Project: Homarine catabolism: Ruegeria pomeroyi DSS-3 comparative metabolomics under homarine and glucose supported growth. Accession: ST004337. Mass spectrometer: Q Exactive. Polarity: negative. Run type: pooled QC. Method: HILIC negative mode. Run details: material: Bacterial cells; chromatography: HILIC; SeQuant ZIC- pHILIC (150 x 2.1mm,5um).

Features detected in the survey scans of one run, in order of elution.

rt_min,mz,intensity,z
1.44,206.0465,3.5e4,-
1.44,134.0587,3.3e4,-
1.46,213.1492,5.0e4,-
1.47,199.1334,1.9e5,-
1.47,173.1175,6.0e4,-
1.47,110.0429,5.4e4,-
1.47,158.0715,5.2e4,-
1.47,120.0192,4.5e4,-
1.47,142.0401,4.1e4,-
1.47,221.0814,3.7e4,-
1.49,423.2967,4.5e4,-
1.49,114.9343,4.5e4,-
1.49,117.0447,4.0e4,-
1.49,237.0892,3.4e4,-
1.50,131.0353,2.5e5,-
1.50,288.9974,7.4e4,-
1.50,123.0188,4.6e4,-
1.50,147.0302,4.3e4,-
1.50,227.0154,3.5e4,-
1.52,164.0457,5.4e4,-
1.52,183.0668,5.3e4,-
1.52,139.0503,5.0e4,-
1.52,191.0569,3.3e4,-
1.53,61.0167,2.1e5,-
1.53,365.2545,4.7e4,-
1.53,177.0916,3.5e4,-
1.53,230.1046,3.5e4,-
1.55,319.1398,1.2e5,-
1.55,132.0193,3.8e4,-
1.55,72.9919,3.7e4,-
1.58,185.1176,5.2e4,-
1.58,159.1018,4.2e4,-
1.59,61.0262,4.1e4,-
1.59,227.0111,4.0e4,-
1.59,135.0303,3.5e4,-
1.61,66.0085,1.5e5,-
1.61,134.0713,1.1e5,-
1.61,227.0922,7.8e4,-
1.61,197.0816,5.2e4,-
1.61,138.0299,4.9e4,-
